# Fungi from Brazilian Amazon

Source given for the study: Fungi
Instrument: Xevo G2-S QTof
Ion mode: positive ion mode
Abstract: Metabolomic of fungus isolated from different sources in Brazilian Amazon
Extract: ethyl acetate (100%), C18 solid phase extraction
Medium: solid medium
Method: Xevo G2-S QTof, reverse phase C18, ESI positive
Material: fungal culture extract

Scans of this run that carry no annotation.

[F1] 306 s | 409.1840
282.0896 15
295.0967 26
323.0916 100
324.0950 20
325.1061 49
332.1029 31
334.1197 32
337.0678 20
339.1182 20
349.1436 20
353.1369 41
358.1195 22
365.1378 24
367.1170 80
367.1537 31
368.1211 20
376.1310 39
379.1193 18

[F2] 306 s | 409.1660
408.7212 1
409.1662 100
409.1969 1
409.2138 1
409.2303 1

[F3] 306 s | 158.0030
102.0127 11
102.0199 6
102.0260 5
103.0536 7
105.0682 7
106.9916 100
107.9423 6
116.9712 7
116.9786 6
119.0303 8
120.0235 30
121.0630 8
125.0046 20
130.0079 6
135.9587 6
138.0342 27
144.0498 8
148.0226 7

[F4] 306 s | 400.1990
105.0706 6
119.0862 9
131.0863 10
133.1025 10
145.1013 14
155.0849 12
173.1359 7
232.0972 8
301.1027 22
302.1072 7
340.1283 8
353.1367 6
354.1449 10
355.1553 7
356.1574 9
381.1718 40
382.1754 100
383.1789 16

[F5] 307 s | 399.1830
102.0336 21
110.0203 22
111.0202 17
120.0239 18
311.0917 41
311.1277 21
322.1191 14
325.1070 49
326.1099 14
333.1113 29
339.1232 100
340.1294 27
348.1368 45
349.1396 15
351.1231 54
352.1268 18
353.1382 18
381.1710 68

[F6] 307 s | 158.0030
106.9927 100
116.9759 9
120.0238 5
125.0034 21
158.0037 23

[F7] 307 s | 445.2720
218.1194 100
219.1226 19
445.2724 20

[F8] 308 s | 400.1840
177.0858 19
205.0805 21
206.0833 16
303.0108 26
322.1122 14
327.1512 16
339.1149 67
340.1245 18
348.1299 16
354.1383 35
355.1452 55
356.1488 38
381.1613 100
382.1648 73
383.1655 19

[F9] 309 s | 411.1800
309.1090 14
318.1228 20
325.1042 34
333.1451 18
334.1167 24
337.1033 13
346.1161 73
347.1208 39
349.1022 100
350.1071 31
353.1312 16
361.1407 21
365.1359 78
366.1318 13
379.1476 24
380.1545 18
381.1285 12
411.1759 12

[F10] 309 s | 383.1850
199.1666 7
271.0198 7
320.0752 6
321.0278 6
342.0937 10
343.0171 9
343.1368 7
345.0781 6
345.1473 8
348.7368 6
354.1422 100
368.1097 6
369.1674 6
374.2081 8

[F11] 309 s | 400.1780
322.1146 6
323.1196 6
328.1581 5
337.1362 7
338.1425 6
339.1186 32
340.1223 32
341.1259 9
348.1312 8
349.1346 10
354.1405 15
355.1466 32
356.1521 24
364.1574 7
381.1644 19
382.1684 32
383.1705 6
400.1790 100

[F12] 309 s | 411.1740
303.1029 14
318.1245 25
321.1086 12
323.0909 9
325.1067 11
332.1035 20
333.1473 16
337.1078 17
346.1208 84
347.1245 33
349.1068 100
350.1110 33
351.1562 16
361.1431 26
363.1236 11
365.1380 84
366.1409 22
379.1548 22

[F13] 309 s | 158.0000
106.9915 100
116.9762 11
125.0003 16
158.0016 24

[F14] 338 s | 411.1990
136.0646 21
215.2546 25
221.1175 21
269.1001 26
269.1169 20
339.1641 28
350.0910 19
367.1682 32
369.1929 88
371.1077 100
371.1493 78
371.2141 19
371.9098 20
373.1075 22
374.2028 20
394.1194 33
395.1877 23
397.1457 21

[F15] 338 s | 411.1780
136.0633 2
191.1056 2
219.1056 1
309.0620 2
337.1038 2
339.1608 2
355.1221 2
355.1525 3
369.1689 2
369.1992 2
393.1725 1
394.1738 3
395.1833 8
396.1371 2
396.1526 2
396.1903 1
397.1570 2
411.1816 100

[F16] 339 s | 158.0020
102.0117 24
102.0327 100
106.9921 13
109.0239 8
110.0192 66
111.0185 84
112.0165 26
113.9635 11
120.0243 62
123.0434 8
125.9852 24
128.9502 15
130.0083 26
141.9593 11
141.9802 8
143.0385 9
148.0175 7
158.0016 7

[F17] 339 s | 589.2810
393.1660 20
394.1691 6
589.2744 100

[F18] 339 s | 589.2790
393.1695 100
394.1722 29
395.1731 5
589.2785 12

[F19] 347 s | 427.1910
311.0967 33
312.0998 8
321.1180 4
326.1207 23
327.1249 6
339.1282 17
348.1406 11
363.1659 11
381.1765 100
382.1794 29
383.1816 6
409.1707 14
410.1742 4

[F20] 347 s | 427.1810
297.0816 10
306.0957 14
308.1100 12
309.0820 13
311.0972 92
312.1013 23
321.1187 14
333.1191 19
339.1292 93
340.1332 24
348.1423 100
349.1440 28
351.1296 39
352.1349 14
363.1665 27
364.1685 10
381.1766 74
382.1797 22

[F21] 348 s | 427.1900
311.0936 9
326.1168 28
327.1206 6
339.1236 7
381.1723 100
382.1749 26
383.1759 4
409.1670 12

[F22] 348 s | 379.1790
309.1147 6
311.0952 9
324.1041 7
325.1095 7
337.1109 56
338.1147 16
339.1265 23
346.1241 100
347.1267 25
348.1388 38
349.1106 14
349.1400 8
350.1162 11
351.1260 17
353.1414 7
361.1474 31
362.1500 9
363.1622 19

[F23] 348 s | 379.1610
309.0811 16
309.1169 25
311.0955 20
318.0930 11
322.1245 11
323.0955 17
325.1119 18
333.1190 27
337.1125 65
338.1167 16
339.1258 18
345.1174 10
346.1252 100
347.1299 32
348.1401 30
349.1125 45
350.1161 11
351.1275 29

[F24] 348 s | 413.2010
139.0769 1
167.0729 11
168.0779 2
219.1060 1
247.0984 3
247.1074 1
372.1595 1
380.1684 1
395.1955 1
396.1506 1
397.1688 2
398.1721 1
413.2021 100

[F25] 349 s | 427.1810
311.0908 1
326.1149 5
327.1180 1
339.1231 1
381.1698 16
382.1729 4
383.1751 1
427.1755 100

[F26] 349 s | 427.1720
311.0922 32
312.0948 7
321.1121 4
325.1065 4
326.1151 22
327.1187 6
339.1233 18
340.1261 4
348.1363 12
363.1595 11
381.1705 100
382.1734 27
383.1758 5
427.1756 26

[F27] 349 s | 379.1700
379.1558 100

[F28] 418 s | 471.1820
453.1616 100
454.1651 32
455.1673 7

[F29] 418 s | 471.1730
352.0971 4
389.1419 4
407.1537 77
408.1571 23
409.1602 5
453.1596 100
454.1630 34
455.1659 6

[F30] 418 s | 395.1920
323.0941 75
323.1302 10
324.0988 18
325.1086 25
332.1069 35
333.1121 12
337.1092 11
347.1302 35
351.1243 19
353.1408 74
354.1465 16
362.1541 100
363.1583 26
365.1410 76
366.1459 27
367.1508 10
377.1787 11
395.1867 28

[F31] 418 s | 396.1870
249.1150 8
250.1144 1
339.1156 1
351.1868 1
354.9876 1
357.1608 1
362.1577 1
379.1188 1
396.1919 100

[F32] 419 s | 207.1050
115.9646 11
128.9498 15
133.1018 10
137.0616 28
143.0864 45
146.0738 11
161.0903 13
161.0991 22
165.0879 8
171.0817 11
174.0681 85
175.0714 8
177.0579 9
179.1084 13
189.0914 99
190.0933 31
192.0778 19
207.1037 100
